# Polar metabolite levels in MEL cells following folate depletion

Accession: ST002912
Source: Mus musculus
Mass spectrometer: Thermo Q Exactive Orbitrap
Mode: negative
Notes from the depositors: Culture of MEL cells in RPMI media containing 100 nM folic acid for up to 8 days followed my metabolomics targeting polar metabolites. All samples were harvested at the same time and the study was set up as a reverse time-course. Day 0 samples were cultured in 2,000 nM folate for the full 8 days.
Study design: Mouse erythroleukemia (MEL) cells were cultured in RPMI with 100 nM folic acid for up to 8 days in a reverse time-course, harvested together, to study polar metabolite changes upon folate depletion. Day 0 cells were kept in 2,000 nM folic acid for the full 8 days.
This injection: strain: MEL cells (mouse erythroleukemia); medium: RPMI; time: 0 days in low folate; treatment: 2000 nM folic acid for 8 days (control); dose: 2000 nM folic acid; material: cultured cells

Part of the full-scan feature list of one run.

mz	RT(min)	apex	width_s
116.969	20.07	5.0e4	12
201.908	20.07	4.6e4	19
852.516	20.07	4.6e4	13
116.951	20.07	4.0e4	21
194.950	20.09	1.2e5	46
270.849	20.09	7.2e4	28
116.926	20.09	7.0e4	35
276.896	20.09	6.6e4	35
214.937	20.09	4.6e4	25
295.830	20.09	3.3e4	9
159.067	20.09	3.0e4	7
348.840	20.09	2.5e4	15
135.030	20.12	1.8e5	99
154.910	20.12	5.9e4	15
116.995	20.12	4.7e4	13
452.765	20.12	2.9e4	16
172.918	20.14	3.3e5	49
111.009	20.14	2.4e5	60
116.956	20.14	1.9e5	15
202.919	20.14	8.4e4	44
161.945	20.14	4.3e4	33
654.639	20.16	3.2e4	10
120.973	20.21	4.4e5	32
90.972	20.21	2.7e5	48
102.056	20.21	9.7e4	93
190.036	20.24	4.8e4	59
210.927	20.31	9.2e4	46
235.122	20.34	2.9e4	37
538.703	20.34	2.7e4	11
116.929	20.36	9.6e4	16
101.025	20.39	2.0e5	85
162.941	20.39	3.4e4	36
520.732	20.41	3.2e4	14
564.724	20.41	2.5e4	12
464.765	20.44	8.4e4	20
586.705	20.44	2.4e4	17
382.820	20.56	8.3e4	24
448.791	20.56	5.4e4	23
117.020	20.59	1.8e5	24
326.853	20.59	1.2e5	27
89.025	20.69	5.4e5	30
366.846	20.69	6.8e4	30
116.929	20.74	2.9e5	23
111.009	20.77	2.1e5	27
101.025	20.77	2.0e5	15
